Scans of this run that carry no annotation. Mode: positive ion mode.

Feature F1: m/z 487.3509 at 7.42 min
<mz>357.2369</mz><i>100</i> <mz>402.2981</mz><i>94</i> <mz>194.9993</mz><i>80</i> <mz>485.2805</mz><i>74</i> <mz>176.0497</mz><i>72</i> <mz>358.2328</mz><i>70</i> <mz>288.9068</mz><i>68</i> <mz>151.1281</mz><i>63</i> <mz>255.0555</mz><i>62</i> <mz>353.0178</mz><i>62</i> <mz>401.2689</mz><i>62</i> <mz>363.2465</mz><i>61</i> <mz>446.2182</mz><i>61</i> <mz>255.1476</mz><i>59</i>

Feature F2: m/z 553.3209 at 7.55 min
<mz>171.1169</mz><i>100</i> <mz>105.0695</mz><i>92</i> <mz>145.1016</mz><i>87</i> <mz>179.1041</mz><i>71</i> <mz>211.1455</mz><i>71</i> <mz>221.1307</mz><i>69</i> <mz>249.1645</mz><i>64</i> <mz>159.1180</mz><i>63</i> <mz>282.1388</mz><i>62</i> <mz>229.0907</mz><i>62</i> <mz>553.3282</mz><i>62</i> <mz>149.0970</mz><i>57</i> <mz>133.1005</mz><i>53</i> <mz>172.1233</mz><i>53</i>

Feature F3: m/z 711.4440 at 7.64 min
<mz>355.2254</mz><i>100</i> <mz>379.2245</mz><i>37</i> <mz>378.3321</mz><i>36</i> <mz>380.2263</mz><i>31</i> <mz>356.2247</mz><i>23</i> <mz>379.3361</mz><i>17</i> <mz>158.9656</mz><i>14</i> <mz>381.2293</mz><i>9</i> <mz>235.1597</mz><i>7</i> <mz>357.2284</mz><i>6</i> <mz>383.2612</mz><i>6</i> <mz>355.1563</mz><i>6</i> <mz>510.8481</mz><i>6</i> <mz>357.2974</mz><i>6</i>

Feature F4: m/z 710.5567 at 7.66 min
<mz>355.2231</mz><i>100</i> <mz>356.2259</mz><i>30</i> <mz>378.3315</mz><i>25</i> <mz>379.2229</mz><i>17</i> <mz>288.9164</mz><i>14</i> <mz>379.3318</mz><i>13</i> <mz>377.1301</mz><i>12</i> <mz>381.1602</mz><i>12</i> <mz>134.1094</mz><i>11</i> <mz>451.2139</mz><i>11</i> <mz>372.8980</mz><i>11</i> <mz>373.2406</mz><i>11</i> <mz>379.9218</mz><i>10</i> <mz>492.8992</mz><i>10</i>

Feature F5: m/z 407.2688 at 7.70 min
<mz>281.1737</mz><i>100</i> <mz>365.4424</mz><i>34</i> <mz>231.0698</mz><i>32</i> <mz>289.0491</mz><i>29</i> <mz>295.1514</mz><i>27</i> <mz>169.0468</mz><i>27</i> <mz>149.1311</mz><i>26</i> <mz>159.1162</mz><i>26</i> <mz>217.0907</mz><i>25</i> <mz>340.2246</mz><i>25</i> <mz>204.9215</mz><i>24</i> <mz>265.1526</mz><i>24</i> <mz>296.1536</mz><i>23</i> <mz>404.3247</mz><i>23</i>

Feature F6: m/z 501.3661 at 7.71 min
<mz>471.3015</mz><i>100</i> <mz>280.9357</mz><i>82</i> <mz>385.2275</mz><i>52</i> <mz>107.9662</mz><i>50</i> <mz>226.9529</mz><i>50</i> <mz>125.0581</mz><i>46</i> <mz>395.7114</mz><i>46</i> <mz>174.9504</mz><i>45</i> <mz>197.0753</mz><i>44</i> <mz>172.1217</mz><i>43</i> <mz>117.9168</mz><i>42</i> <mz>369.2261</mz><i>40</i> <mz>436.3483</mz><i>40</i> <mz>163.0387</mz><i>37</i>

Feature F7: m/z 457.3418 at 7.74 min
<mz>457.3444</mz><i>100</i> <mz>234.8941</mz><i>11</i> <mz>279.1904</mz><i>9</i> <mz>293.9076</mz><i>9</i> <mz>369.2182</mz><i>9</i> <mz>210.0930</mz><i>8</i> <mz>298.0882</mz><i>8</i> <mz>195.0327</mz><i>8</i> <mz>236.9176</mz><i>8</i> <mz>249.1529</mz><i>8</i> <mz>423.2243</mz><i>8</i> <mz>256.9086</mz><i>7</i> <mz>172.9424</mz><i>7</i> <mz>177.0916</mz><i>7</i>

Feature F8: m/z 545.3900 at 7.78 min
<mz>545.3974</mz><i>100</i> <mz>442.2032</mz><i>16</i> <mz>220.9306</mz><i>15</i> <mz>175.9569</mz><i>14</i> <mz>299.2087</mz><i>14</i> <mz>129.9837</mz><i>13</i> <mz>477.1899</mz><i>13</i> <mz>449.3167</mz><i>12</i> <mz>418.0479</mz><i>11</i> <mz>543.4119</mz><i>11</i> <mz>395.3185</mz><i>10</i> <mz>530.3622</mz><i>10</i> <mz>421.1584</mz><i>9</i> <mz>392.8770</mz><i>9</i>

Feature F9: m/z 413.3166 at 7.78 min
<mz>413.3209</mz><i>100</i> <mz>367.1975</mz><i>14</i> <mz>150.1276</mz><i>14</i> <mz>226.1555</mz><i>13</i> <mz>291.1567</mz><i>10</i> <mz>252.9189</mz><i>10</i> <mz>313.1158</mz><i>10</i> <mz>219.0710</mz><i>9</i> <mz>275.0157</mz><i>9</i> <mz>349.2209</mz><i>9</i> <mz>165.0570</mz><i>8</i> <mz>391.1393</mz><i>8</i> <mz>403.4597</mz><i>8</i> <mz>215.0629</mz><i>8</i>

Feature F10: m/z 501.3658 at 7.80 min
<mz>501.3733</mz><i>100</i> <mz>158.9599</mz><i>22</i> <mz>485.3342</mz><i>18</i> <mz>471.2987</mz><i>15</i> <mz>443.2883</mz><i>13</i> <mz>175.1503</mz><i>13</i> <mz>107.9640</mz><i>13</i> <mz>226.9601</mz><i>13</i> <mz>230.9364</mz><i>11</i> <mz>469.2896</mz><i>11</i> <mz>171.1047</mz><i>10</i> <mz>443.4140</mz><i>10</i> <mz>443.3470</mz><i>10</i> <mz>486.3416</mz><i>9</i>

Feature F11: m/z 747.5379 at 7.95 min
<mz>385.2715</mz><i>100</i> <mz>386.2744</mz><i>50</i> <mz>184.0750</mz><i>13</i> <mz>387.2767</mz><i>11</i> <mz>226.9550</mz><i>7</i> <mz>336.9337</mz><i>4</i> <mz>383.6549</mz><i>3</i> <mz>106.9512</mz><i>3</i> <mz>288.9104</mz><i>3</i> <mz>369.1879</mz><i>3</i> <mz>389.3044</mz><i>3</i> <mz>451.1887</mz><i>3</i> <mz>123.0455</mz><i>2</i> <mz>381.2497</mz><i>2</i>

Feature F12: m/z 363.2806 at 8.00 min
<mz>179.1414</mz><i>100</i> <mz>180.1466</mz><i>15</i> <mz>307.2306</mz><i>9</i> <mz>147.1183</mz><i>8</i> <mz>109.0982</mz><i>8</i> <mz>109.0640</mz><i>8</i> <mz>123.0803</mz><i>6</i> <mz>183.1410</mz><i>6</i> <mz>158.9595</mz><i>6</i> <mz>95.0870</mz><i>5</i> <mz>193.1542</mz><i>5</i> <mz>219.1716</mz><i>5</i> <mz>226.9498</mz><i>5</i> <mz>289.2542</mz><i>5</i>

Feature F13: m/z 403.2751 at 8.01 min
<mz>385.2719</mz><i>100</i> <mz>273.1447</mz><i>36</i> <mz>386.2709</mz><i>27</i> <mz>403.2800</mz><i>20</i> <mz>179.1433</mz><i>16</i> <mz>105.0702</mz><i>15</i> <mz>254.1822</mz><i>15</i> <mz>363.2884</mz><i>15</i> <mz>364.3055</mz><i>15</i> <mz>370.2821</mz><i>14</i> <mz>401.3806</mz><i>14</i> <mz>304.9581</mz><i>14</i> <mz>346.2786</mz><i>14</i> <mz>192.1083</mz><i>12</i>

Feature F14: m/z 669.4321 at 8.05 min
<mz>403.2839</mz><i>100</i> <mz>385.2777</mz><i>43</i> <mz>200.9525</mz><i>29</i> <mz>404.2824</mz><i>25</i> <mz>356.8011</mz><i>24</i> <mz>330.9017</mz><i>23</i> <mz>326.9150</mz><i>21</i> <mz>383.2537</mz><i>21</i> <mz>258.9064</mz><i>21</i> <mz>251.1235</mz><i>20</i> <mz>158.9656</mz><i>19</i> <mz>561.1525</mz><i>19</i> <mz>367.9768</mz><i>19</i> <mz>289.1710</mz><i>17</i>

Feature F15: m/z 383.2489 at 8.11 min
<mz>187.2247</mz><i>100</i> <mz>101.0598</mz><i>96</i> <mz>341.1976</mz><i>96</i> <mz>383.2442</mz><i>95</i> <mz>280.9086</mz><i>79</i> <mz>269.1401</mz><i>73</i> <mz>337.1805</mz><i>73</i> <mz>171.0604</mz><i>69</i> <mz>279.0704</mz><i>68</i> <mz>265.1782</mz><i>62</i> <mz>324.3352</mz><i>55</i> <mz>116.0526</mz><i>54</i> <mz>125.0201</mz><i>54</i> <mz>291.1570</mz><i>54</i>

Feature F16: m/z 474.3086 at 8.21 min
<mz>471.3686</mz><i>100</i> <mz>250.1738</mz><i>53</i> <mz>200.9521</mz><i>52</i> <mz>472.3636</mz><i>37</i> <mz>317.3318</mz><i>36</i> <mz>226.9514</mz><i>34</i> <mz>363.1792</mz><i>34</i> <mz>158.9600</mz><i>32</i> <mz>153.0547</mz><i>30</i> <mz>417.3045</mz><i>28</i> <mz>408.2879</mz><i>28</i> <mz>135.0016</mz><i>24</i> <mz>219.0567</mz><i>23</i> <mz>222.1782</mz><i>23</i>

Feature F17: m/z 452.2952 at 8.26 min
<mz>419.2540</mz><i>100</i> <mz>386.2318</mz><i>91</i> <mz>383.2444</mz><i>83</i> <mz>391.2937</mz><i>77</i> <mz>302.1530</mz><i>62</i> <mz>123.1117</mz><i>61</i> <mz>272.9278</mz><i>61</i> <mz>123.0741</mz><i>60</i> <mz>381.2923</mz><i>60</i> <mz>450.1999</mz><i>57</i> <mz>420.2556</mz><i>54</i> <mz>125.1360</mz><i>52</i> <mz>289.1674</mz><i>52</i> <mz>200.9552</mz><i>51</i>

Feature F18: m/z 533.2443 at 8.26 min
<mz>515.2479</mz><i>100</i> <mz>516.2448</mz><i>51</i> <mz>476.2220</mz><i>26</i> <mz>262.9351</mz><i>22</i> <mz>268.9315</mz><i>22</i> <mz>226.9470</mz><i>21</i> <mz>445.2729</mz><i>21</i> <mz>397.2686</mz><i>20</i> <mz>507.2871</mz><i>20</i> <mz>328.9293</mz><i>19</i> <mz>263.1277</mz><i>19</i> <mz>515.3016</mz><i>19</i> <mz>518.2785</mz><i>19</i> <mz>505.2715</mz><i>18</i>

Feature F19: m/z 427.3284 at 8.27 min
<mz>226.9558</mz><i>100</i> <mz>397.2723</mz><i>95</i> <mz>332.2329</mz><i>83</i> <mz>122.1046</mz><i>78</i> <mz>197.1451</mz><i>77</i> <mz>315.1623</mz><i>74</i> <mz>164.1127</mz><i>70</i> <mz>179.0995</mz><i>70</i> <mz>301.1368</mz><i>70</i> <mz>337.1443</mz><i>67</i> <mz>412.2839</mz><i>67</i> <mz>389.3003</mz><i>62</i> <mz>95.0831</mz><i>59</i> <mz>194.1139</mz><i>57</i>

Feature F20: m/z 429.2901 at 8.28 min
<mz>427.3390</mz><i>100</i> <mz>411.2795</mz><i>52</i> <mz>158.9687</mz><i>35</i> <mz>429.2951</mz><i>30</i> <mz>250.9219</mz><i>18</i> <mz>215.1016</mz><i>17</i> <mz>226.9514</mz><i>17</i> <mz>107.9663</mz><i>16</i> <mz>179.1370</mz><i>16</i> <mz>233.1196</mz><i>16</i> <mz>255.0590</mz><i>15</i> <mz>389.3126</mz><i>15</i> <mz>173.1338</mz><i>15</i> <mz>397.2818</mz><i>14</i>

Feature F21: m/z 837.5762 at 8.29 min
<mz>429.2977</mz><i>100</i> <mz>835.4922</mz><i>43</i> <mz>431.3049</mz><i>32</i> <mz>430.3020</mz><i>24</i> <mz>226.9509</mz><i>22</i> <mz>362.9305</mz><i>19</i> <mz>430.9157</mz><i>17</i> <mz>411.2723</mz><i>16</i> <mz>111.1176</mz><i>13</i> <mz>428.9514</mz><i>13</i> <mz>835.6409</mz><i>13</i> <mz>835.9977</mz><i>12</i> <mz>104.1076</mz><i>12</i> <mz>519.2582</mz><i>11</i>

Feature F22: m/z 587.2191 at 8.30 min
<mz>511.2121</mz><i>100</i> <mz>528.2057</mz><i>93</i> <mz>463.2272</mz><i>58</i> <mz>366.8974</mz><i>54</i> <mz>338.8974</mz><i>53</i> <mz>451.2905</mz><i>51</i> <mz>359.2036</mz><i>49</i> <mz>527.1981</mz><i>49</i> <mz>570.2266</mz><i>47</i> <mz>456.2295</mz><i>44</i> <mz>128.9516</mz><i>43</i> <mz>529.2355</mz><i>42</i> <mz>151.1283</mz><i>39</i> <mz>512.2188</mz><i>39</i>

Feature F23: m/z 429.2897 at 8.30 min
<mz>411.2904</mz><i>100</i> <mz>412.2878</mz><i>67</i> <mz>158.9669</mz><i>46</i> <mz>226.9463</mz><i>34</i> <mz>427.3383</mz><i>23</i> <mz>389.3284</mz><i>20</i> <mz>177.1264</mz><i>19</i> <mz>179.1370</mz><i>18</i> <mz>397.2573</mz><i>18</i> <mz>411.4432</mz><i>17</i> <mz>296.1402</mz><i>17</i> <mz>161.1916</mz><i>16</i> <mz>163.0236</mz><i>16</i> <mz>294.9325</mz><i>16</i>

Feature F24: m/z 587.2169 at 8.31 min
<mz>512.2170</mz><i>100</i> <mz>177.1105</mz><i>67</i> <mz>409.2904</mz><i>57</i> <mz>585.4032</mz><i>56</i> <mz>481.2128</mz><i>55</i> <mz>543.2476</mz><i>51</i> <mz>289.1476</mz><i>48</i> <mz>321.2296</mz><i>48</i> <mz>389.2459</mz><i>47</i> <mz>193.0813</mz><i>43</i> <mz>301.0993</mz><i>43</i> <mz>528.2131</mz><i>41</i> <mz>227.9616</mz><i>40</i> <mz>544.2401</mz><i>40</i>

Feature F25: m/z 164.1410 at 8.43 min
<mz>135.1042</mz><i>100</i> <mz>134.0942</mz><i>48</i> <mz>106.0679</mz><i>20</i> <mz>136.0777</mz><i>19</i> <mz>147.0941</mz><i>19</i> <mz>164.1428</mz><i>19</i> <mz>148.1081</mz><i>18</i> <mz>149.1217</mz><i>18</i> <mz>119.0605</mz><i>17</i> <mz>120.0822</mz><i>17</i> <mz>136.1090</mz><i>15</i> <mz>144.8627</mz><i>10</i> <mz>137.0661</mz><i>9</i> <mz>135.0189</mz><i>7</i>

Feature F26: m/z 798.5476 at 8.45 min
<mz>184.0729</mz><i>100</i> <mz>781.5507</mz><i>10</i> <mz>780.5471</mz><i>10</i> <mz>185.0776</mz><i>7</i> <mz>336.9125</mz><i>6</i> <mz>226.9483</mz><i>6</i> <mz>121.0993</mz><i>5</i> <mz>257.2178</mz><i>5</i> <mz>268.2136</mz><i>5</i> <mz>387.2645</mz><i>5</i> <mz>104.1073</mz><i>5</i> <mz>332.2252</mz><i>4</i> <mz>460.9415</mz><i>4</i> <mz>125.0022</mz><i>4</i>

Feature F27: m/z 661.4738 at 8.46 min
<mz>661.4837</mz><i>100</i> <mz>381.2922</mz><i>43</i> <mz>285.2547</mz><i>23</i> <mz>431.3607</mz><i>18</i> <mz>456.8574</mz><i>17</i> <mz>377.2416</mz><i>17</i> <mz>392.3449</mz><i>16</i> <mz>593.8362</mz><i>15</i> <mz>601.4503</mz><i>15</i> <mz>295.1949</mz><i>15</i> <mz>325.0530</mz><i>15</i> <mz>658.5460</mz><i>15</i> <mz>216.9203</mz><i>15</i> <mz>353.9116</mz><i>15</i>

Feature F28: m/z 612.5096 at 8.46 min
<mz>612.5181</mz><i>100</i> <mz>226.9541</mz><i>20</i> <mz>195.1687</mz><i>19</i> <mz>171.1411</mz><i>18</i> <mz>352.8940</mz><i>15</i> <mz>123.1137</mz><i>15</i> <mz>129.9883</mz><i>15</i> <mz>195.2020</mz><i>15</i> <mz>200.9549</mz><i>15</i> <mz>287.1367</mz><i>14</i> <mz>356.3080</mz><i>14</i> <mz>407.2746</mz><i>14</i> <mz>297.2037</mz><i>14</i> <mz>336.9357</mz><i>14</i>

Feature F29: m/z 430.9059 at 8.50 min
<mz>226.9510</mz><i>100</i> <mz>158.9642</mz><i>38</i> <mz>429.2994</mz><i>17</i> <mz>215.1110</mz><i>12</i> <mz>292.9059</mz><i>12</i> <mz>227.9647</mz><i>12</i> <mz>429.2361</mz><i>11</i> <mz>216.1010</mz><i>10</i> <mz>217.1115</mz><i>10</i> <mz>294.9340</mz><i>10</i> <mz>411.3626</mz><i>9</i> <mz>317.1693</mz><i>9</i> <mz>203.9770</mz><i>9</i> <mz>303.1403</mz><i>8</i>

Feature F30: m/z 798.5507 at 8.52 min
<mz>184.0728</mz><i>100</i> <mz>798.5613</mz><i>43</i> <mz>226.9469</mz><i>19</i> <mz>780.5665</mz><i>15</i> <mz>796.5709</mz><i>15</i> <mz>438.9095</mz><i>14</i> <mz>443.2856</mz><i>13</i> <mz>186.0767</mz><i>10</i> <mz>336.9312</mz><i>10</i> <mz>387.8732</mz><i>10</i> <mz>793.9150</mz><i>10</i> <mz>228.9544</mz><i>10</i> <mz>244.9713</mz><i>9</i> <mz>366.1967</mz><i>9</i>

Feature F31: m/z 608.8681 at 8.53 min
<mz>200.9514</mz><i>100</i> <mz>267.1628</mz><i>22</i> <mz>336.9232</mz><i>22</i> <mz>226.9551</mz><i>20</i> <mz>375.9454</mz><i>20</i> <mz>202.9523</mz><i>19</i> <mz>297.2168</mz><i>19</i> <mz>606.8937</mz><i>18</i> <mz>268.8537</mz><i>17</i> <mz>414.9306</mz><i>16</i> <mz>595.7167</mz><i>16</i> <mz>254.9099</mz><i>16</i> <mz>303.1612</mz><i>16</i> <mz>341.1619</mz><i>16</i>

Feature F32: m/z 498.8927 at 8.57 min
<mz>226.9506</mz><i>100</i> <mz>294.9387</mz><i>27</i> <mz>158.9653</mz><i>23</i> <mz>341.1761</mz><i>19</i> <mz>348.6648</mz><i>16</i> <mz>184.8933</mz><i>15</i> <mz>315.1633</mz><i>13</i> <mz>228.0547</mz><i>13</i> <mz>90.9796</mz><i>12</i> <mz>159.9659</mz><i>12</i> <mz>496.2101</mz><i>12</i> <mz>336.1478</mz><i>12</i> <mz>117.0691</mz><i>11</i> <mz>497.3103</mz><i>11</i>

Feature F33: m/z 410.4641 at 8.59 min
<mz>408.3006</mz><i>100</i> <mz>327.0664</mz><i>95</i> <mz>154.9963</mz><i>87</i> <mz>269.1049</mz><i>87</i> <mz>186.2244</mz><i>86</i> <mz>207.1040</mz><i>86</i> <mz>184.0716</mz><i>76</i> <mz>365.1613</mz><i>75</i> <mz>212.1580</mz><i>71</i> <mz>214.2518</mz><i>70</i> <mz>242.2811</mz><i>70</i> <mz>235.1355</mz><i>64</i> <mz>408.3730</mz><i>57</i> <mz>371.1947</mz><i>56</i>

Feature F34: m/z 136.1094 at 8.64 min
<mz>121.0895</mz><i>100</i> <mz>120.0812</mz><i>62</i> <mz>134.0968</mz><i>53</i> <mz>106.0648</mz><i>38</i> <mz>136.1111</mz><i>14</i> <mz>106.0969</mz><i>13</i> <mz>107.0726</mz><i>13</i> <mz>94.0670</mz><i>11</i> <mz>133.0860</mz><i>11</i> <mz>104.0499</mz><i>11</i> <mz>122.0829</mz><i>11</i> <mz>105.0581</mz><i>10</i> <mz>122.0983</mz><i>8</i> <mz>121.8763</mz><i>5</i>

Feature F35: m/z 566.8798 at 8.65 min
<mz>226.9494</mz><i>100</i> <mz>431.3102</mz><i>25</i> <mz>362.9325</mz><i>21</i> <mz>385.2606</mz><i>21</i> <mz>294.9390</mz><i>20</i> <mz>310.3027</mz><i>19</i> <mz>267.2473</mz><i>18</i> <mz>435.2106</mz><i>17</i> <mz>346.9055</mz><i>17</i> <mz>179.1051</mz><i>16</i> <mz>413.2984</mz><i>16</i> <mz>228.9514</mz><i>15</i> <mz>432.3237</mz><i>15</i> <mz>433.3070</mz><i>15</i>

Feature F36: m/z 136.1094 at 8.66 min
<mz>121.0882</mz><i>100</i> <mz>120.0804</mz><i>67</i> <mz>106.0659</mz><i>50</i> <mz>134.0965</mz><i>23</i> <mz>108.0791</mz><i>13</i> <mz>123.0987</mz><i>13</i> <mz>107.0749</mz><i>11</i> <mz>122.0892</mz><i>9</i> <mz>104.0570</mz><i>9</i> <mz>122.0324</mz><i>8</i> <mz>109.0839</mz><i>7</i>

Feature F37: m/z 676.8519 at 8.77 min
<mz>200.9515</mz><i>100</i> <mz>226.9492</mz><i>40</i> <mz>336.9243</mz><i>27</i> <mz>158.9596</mz><i>23</i> <mz>404.9140</mz><i>22</i> <mz>589.4315</mz><i>17</i> <mz>378.9018</mz><i>16</i> <mz>275.8813</mz><i>15</i> <mz>347.1936</mz><i>14</i> <mz>523.1962</mz><i>14</i> <mz>516.9648</mz><i>14</i> <mz>362.9162</mz><i>13</i> <mz>418.3170</mz><i>13</i> <mz>399.1943</mz><i>13</i>

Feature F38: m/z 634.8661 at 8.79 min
<mz>226.9515</mz><i>100</i> <mz>158.9634</mz><i>27</i> <mz>362.9356</mz><i>19</i> <mz>151.1111</mz><i>19</i> <mz>295.1909</mz><i>19</i> <mz>90.9796</mz><i>18</i> <mz>569.7894</mz><i>16</i> <mz>363.9262</mz><i>15</i> <mz>239.9571</mz><i>15</i> <mz>294.9403</mz><i>15</i> <mz>288.0723</mz><i>13</i> <mz>184.0796</mz><i>13</i> <mz>599.3909</mz><i>12</i> <mz>632.4178</mz><i>12</i>

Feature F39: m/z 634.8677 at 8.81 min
<mz>226.9489</mz><i>100</i> <mz>158.9644</mz><i>24</i> <mz>295.1911</mz><i>21</i> <mz>228.9475</mz><i>19</i> <mz>378.8987</mz><i>19</i> <mz>269.0973</mz><i>17</i> <mz>175.9575</mz><i>16</i> <mz>251.0920</mz><i>15</i> <mz>294.9357</mz><i>14</i> <mz>489.0147</mz><i>14</i> <mz>585.4106</mz><i>14</i> <mz>613.4490</mz><i>13</i> <mz>177.0865</mz><i>13</i> <mz>227.9555</mz><i>12</i>

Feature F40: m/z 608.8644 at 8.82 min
<mz>200.9525</mz><i>100</i> <mz>226.9506</mz><i>30</i> <mz>336.9259</mz><i>16</i> <mz>576.4050</mz><i>13</i> <mz>158.9666</mz><i>12</i> <mz>339.9348</mz><i>9</i> <mz>576.8756</mz><i>9</i> <mz>274.9406</mz><i>8</i> <mz>129.9862</mz><i>8</i> <mz>202.9537</mz><i>8</i> <mz>301.1440</mz><i>8</i> <mz>345.9013</mz><i>8</i> <mz>589.2200</mz><i>8</i> <mz>347.2870</mz><i>7</i>

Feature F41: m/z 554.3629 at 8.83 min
<mz>226.9528</mz><i>100</i> <mz>284.9123</mz><i>78</i> <mz>416.8737</mz><i>71</i> <mz>551.2161</mz><i>70</i> <mz>232.1267</mz><i>68</i> <mz>353.9120</mz><i>64</i> <mz>216.9499</mz><i>63</i> <mz>352.9243</mz><i>59</i> <mz>379.9139</mz><i>59</i> <mz>216.9235</mz><i>58</i> <mz>349.9360</mz><i>55</i> <mz>352.2330</mz><i>54</i> <mz>264.9321</mz><i>53</i> <mz>342.2401</mz><i>53</i>

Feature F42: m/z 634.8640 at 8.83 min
<mz>226.9501</mz><i>100</i> <mz>158.9635</mz><i>32</i> <mz>137.1384</mz><i>26</i> <mz>227.9552</mz><i>25</i> <mz>294.1737</mz><i>19</i> <mz>128.9514</mz><i>18</i> <mz>242.9409</mz><i>18</i> <mz>362.9452</mz><i>18</i> <mz>280.1089</mz><i>17</i> <mz>236.9145</mz><i>16</i> <mz>565.3035</mz><i>15</i> <mz>175.1478</mz><i>15</i> <mz>251.0192</mz><i>15</i> <mz>310.1828</mz><i>14</i>

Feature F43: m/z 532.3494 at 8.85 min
<mz>226.9470</mz><i>100</i> <mz>200.9550</mz><i>88</i> <mz>170.1948</mz><i>69</i> <mz>430.9271</mz><i>60</i> <mz>158.9639</mz><i>59</i> <mz>133.0925</mz><i>58</i> <mz>505.8981</mz><i>57</i> <mz>289.1536</mz><i>48</i> <mz>491.7683</mz><i>47</i> <mz>326.8953</mz><i>46</i> <mz>371.2206</mz><i>46</i> <mz>382.3069</mz><i>46</i> <mz>301.1366</mz><i>44</i> <mz>321.2396</mz><i>43</i>

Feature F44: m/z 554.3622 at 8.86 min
<mz>554.3649</mz><i>100</i> <mz>309.1670</mz><i>19</i> <mz>200.9466</mz><i>16</i> <mz>470.8300</mz><i>14</i> <mz>267.0840</mz><i>14</i> <mz>449.1402</mz><i>13</i> <mz>361.2274</mz><i>13</i> <mz>392.8696</mz><i>13</i> <mz>226.9560</mz><i>13</i> <mz>526.2918</mz><i>12</i> <mz>551.3301</mz><i>12</i> <mz>552.4266</mz><i>12</i> <mz>216.9239</mz><i>12</i> <mz>284.9121</mz><i>11</i>

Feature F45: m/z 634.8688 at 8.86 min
<mz>226.9504</mz><i>100</i> <mz>158.9643</mz><i>41</i> <mz>362.9238</mz><i>27</i> <mz>110.0062</mz><i>14</i> <mz>227.9551</mz><i>14</i> <mz>353.0961</mz><i>13</i> <mz>632.4344</mz><i>13</i> <mz>120.9899</mz><i>12</i> <mz>193.1611</mz><i>12</i> <mz>297.2021</mz><i>12</i> <mz>362.9959</mz><i>12</i> <mz>430.9188</mz><i>12</i> <mz>226.8867</mz><i>12</i> <mz>288.9100</mz><i>11</i>

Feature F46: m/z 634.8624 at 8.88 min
<mz>226.9497</mz><i>100</i> <mz>158.9619</mz><i>17</i> <mz>632.4162</mz><i>14</i> <mz>364.1607</mz><i>12</i> <mz>146.9781</mz><i>11</i> <mz>267.1618</mz><i>11</i> <mz>334.1322</mz><i>10</i> <mz>632.8617</mz><i>10</i> <mz>310.2140</mz><i>9</i> <mz>364.0582</mz><i>9</i> <mz>349.2682</mz><i>9</i> <mz>200.9549</mz><i>8</i> <mz>370.8716</mz><i>8</i> <mz>362.8630</mz><i>8</i>

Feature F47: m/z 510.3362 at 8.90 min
<mz>304.9685</mz><i>100</i> <mz>144.0735</mz><i>96</i> <mz>165.1034</mz><i>96</i> <mz>440.3623</mz><i>96</i> <mz>305.9111</mz><i>87</i> <mz>508.5439</mz><i>85</i> <mz>288.9238</mz><i>79</i> <mz>158.9655</mz><i>78</i> <mz>439.3672</mz><i>78</i> <mz>295.1611</mz><i>73</i> <mz>394.3071</mz><i>72</i> <mz>223.1285</mz><i>70</i> <mz>268.1292</mz><i>63</i> <mz>177.1076</mz><i>60</i>

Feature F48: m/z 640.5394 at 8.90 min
<mz>640.5480</mz><i>100</i> <mz>107.0850</mz><i>23</i> <mz>297.2071</mz><i>21</i> <mz>200.9468</mz><i>19</i> <mz>226.9508</mz><i>18</i> <mz>285.2836</mz><i>12</i> <mz>332.2256</mz><i>12</i> <mz>195.1841</mz><i>11</i> <mz>435.0811</mz><i>11</i> <mz>194.1610</mz><i>11</i> <mz>440.2395</mz><i>11</i> <mz>97.1003</mz><i>10</i> <mz>298.2189</mz><i>10</i> <mz>336.9403</mz><i>9</i>

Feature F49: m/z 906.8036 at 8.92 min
<mz>430.9122</mz><i>100</i> <mz>566.8919</mz><i>67</i> <mz>498.9042</mz><i>62</i> <mz>362.9283</mz><i>59</i> <mz>226.9528</mz><i>49</i> <mz>294.9474</mz><i>41</i> <mz>634.8609</mz><i>24</i> <mz>415.8951</mz><i>22</i> <mz>636.3671</mz><i>20</i> <mz>836.4570</mz><i>20</i> <mz>90.9776</mz><i>19</i> <mz>495.8285</mz><i>19</i> <mz>211.7955</mz><i>18</i> <mz>336.9288</mz><i>18</i>

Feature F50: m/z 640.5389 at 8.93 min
<mz>297.2046</mz><i>100</i> <mz>226.9495</mz><i>53</i> <mz>298.2107</mz><i>40</i> <mz>95.0890</mz><i>33</i> <mz>378.9178</mz><i>33</i> <mz>244.9801</mz><i>32</i> <mz>336.9288</mz><i>32</i> <mz>267.3054</mz><i>29</i> <mz>123.1161</mz><i>28</i> <mz>158.9673</mz><i>27</i> <mz>196.1823</mz><i>26</i> <mz>199.0611</mz><i>26</i> <mz>177.1613</mz><i>25</i> <mz>439.3506</mz><i>24</i>

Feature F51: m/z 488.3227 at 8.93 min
<mz>158.9615</mz><i>100</i> <mz>200.9501</mz><i>80</i> <mz>226.9533</mz><i>63</i> <mz>336.9252</mz><i>53</i> <mz>216.9177</mz><i>47</i> <mz>310.9335</mz><i>47</i> <mz>276.9305</mz><i>44</i> <mz>428.2422</mz><i>44</i> <mz>434.8819</mz><i>43</i> <mz>486.3203</mz><i>43</i> <mz>415.2298</mz><i>41</i> <mz>275.2011</mz><i>39</i> <mz>159.0810</mz><i>38</i> <mz>354.0469</mz><i>38</i>

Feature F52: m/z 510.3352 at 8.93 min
<mz>510.3425</mz><i>100</i> <mz>507.7580</mz><i>13</i> <mz>508.5590</mz><i>13</i> <mz>306.8939</mz><i>13</i> <mz>337.1955</mz><i>11</i> <mz>318.8652</mz><i>11</i> <mz>481.2602</mz><i>11</i> <mz>188.0973</mz><i>10</i> <mz>174.1248</mz><i>10</i> <mz>158.9628</mz><i>9</i> <mz>329.1279</mz><i>9</i> <mz>479.8510</mz><i>8</i> <mz>312.9792</mz><i>8</i> <mz>193.0838</mz><i>8</i>

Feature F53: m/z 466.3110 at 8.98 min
<mz>466.3173</mz><i>100</i> <mz>329.2462</mz><i>22</i> <mz>330.2400</mz><i>11</i> <mz>419.7551</mz><i>8</i> <mz>158.9628</mz><i>7</i> <mz>243.9498</mz><i>6</i> <mz>377.2263</mz><i>6</i> <mz>289.1501</mz><i>6</i> <mz>395.2279</mz><i>6</i> <mz>124.9355</mz><i>6</i> <mz>174.1351</mz><i>6</i> <mz>262.9155</mz><i>6</i> <mz>129.9816</mz><i>5</i> <mz>333.9468</mz><i>4</i>

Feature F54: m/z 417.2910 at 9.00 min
<mz>385.2685</mz><i>100</i> <mz>417.2960</mz><i>63</i> <mz>386.2723</mz><i>19</i> <mz>387.2829</mz><i>13</i> <mz>150.1340</mz><i>10</i> <mz>180.1450</mz><i>8</i> <mz>388.2799</mz><i>8</i> <mz>283.0978</mz><i>8</i> <mz>389.3041</mz><i>8</i> <mz>365.2823</mz><i>7</i> <mz>239.9783</mz><i>7</i> <mz>363.2863</mz><i>7</i> <mz>327.2674</mz><i>7</i> <mz>195.1300</mz><i>7</i>

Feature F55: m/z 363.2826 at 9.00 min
<mz>179.1417</mz><i>100</i> <mz>123.0796</mz><i>27</i> <mz>180.1457</mz><i>21</i> <mz>95.0844</mz><i>9</i> <mz>307.2237</mz><i>9</i> <mz>124.0834</mz><i>8</i> <mz>137.0975</mz><i>7</i> <mz>158.9624</mz><i>7</i> <mz>159.1178</mz><i>7</i> <mz>135.0809</mz><i>6</i> <mz>331.2607</mz><i>6</i> <mz>119.0878</mz><i>6</i> <mz>193.1569</mz><i>6</i> <mz>275.1965</mz><i>5</i>

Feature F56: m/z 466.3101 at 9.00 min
<mz>466.3160</mz><i>100</i> <mz>262.9199</mz><i>12</i> <mz>265.9617</mz><i>11</i> <mz>393.2170</mz><i>10</i> <mz>400.2052</mz><i>9</i> <mz>445.3442</mz><i>9</i> <mz>329.2429</mz><i>9</i> <mz>464.2894</mz><i>8</i> <mz>363.2834</mz><i>8</i> <mz>463.3379</mz><i>8</i> <mz>290.0004</mz><i>8</i> <mz>332.1131</mz><i>8</i> <mz>450.3982</mz><i>8</i> <mz>194.9326</mz><i>7</i>

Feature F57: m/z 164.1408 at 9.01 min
<mz>135.1053</mz><i>100</i> <mz>134.0975</mz><i>55</i> <mz>148.1103</mz><i>34</i> <mz>164.1433</mz><i>30</i> <mz>138.0933</mz><i>16</i> <mz>150.1145</mz><i>16</i> <mz>106.0639</mz><i>15</i> <mz>121.0907</mz><i>14</i> <mz>136.1070</mz><i>14</i> <mz>132.0820</mz><i>13</i> <mz>107.0726</mz><i>13</i> <mz>149.1142</mz><i>13</i> <mz>148.0878</mz><i>11</i> <mz>146.0821</mz><i>9</i>

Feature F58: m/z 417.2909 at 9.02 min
<mz>385.2670</mz><i>100</i> <mz>417.2946</mz><i>91</i> <mz>386.2733</mz><i>23</i> <mz>331.2644</mz><i>19</i> <mz>221.0520</mz><i>15</i> <mz>236.1978</mz><i>14</i> <mz>151.1058</mz><i>14</i> <mz>388.3185</mz><i>14</i> <mz>295.1024</mz><i>12</i> <mz>158.9677</mz><i>11</i> <mz>363.2805</mz><i>11</i> <mz>385.2070</mz><i>11</i> <mz>364.2744</mz><i>11</i> <mz>371.2432</mz><i>11</i>

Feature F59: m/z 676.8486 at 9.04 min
<mz>200.9507</mz><i>100</i> <mz>336.9251</mz><i>42</i> <mz>339.3030</mz><i>27</i> <mz>180.0699</mz><i>21</i> <mz>507.8690</mz><i>20</i> <mz>519.4379</mz><i>18</i> <mz>540.9005</mz><i>18</i> <mz>329.2499</mz><i>17</i> <mz>508.8472</mz><i>16</i> <mz>404.9084</mz><i>16</i> <mz>438.5019</mz><i>15</i> <mz>472.6882</mz><i>15</i> <mz>582.8686</mz><i>15</i> <mz>615.4539</mz><i>15</i>

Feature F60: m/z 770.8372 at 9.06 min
<mz>184.0726</mz><i>100</i> <mz>226.9491</mz><i>99</i> <mz>362.9182</mz><i>38</i> <mz>294.9378</mz><i>31</i> <mz>430.9087</mz><i>30</i> <mz>705.4722</mz><i>22</i> <mz>200.9521</mz><i>22</i> <mz>703.4741</mz><i>22</i> <mz>500.9370</mz><i>21</i> <mz>363.9315</mz><i>18</i> <mz>185.0771</mz><i>18</i> <mz>158.9628</mz><i>17</i> <mz>621.3546</mz><i>17</i> <mz>498.8810</mz><i>17</i>

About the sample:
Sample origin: Acropora yongei
Instrument: maXis
Preparation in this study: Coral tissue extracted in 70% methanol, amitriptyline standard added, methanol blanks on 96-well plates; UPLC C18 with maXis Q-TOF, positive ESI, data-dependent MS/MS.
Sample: method: C18 UPLC, positive ESI, maXis Q-TOF; material: coral tissue extract; extract: 70% methanol
Title: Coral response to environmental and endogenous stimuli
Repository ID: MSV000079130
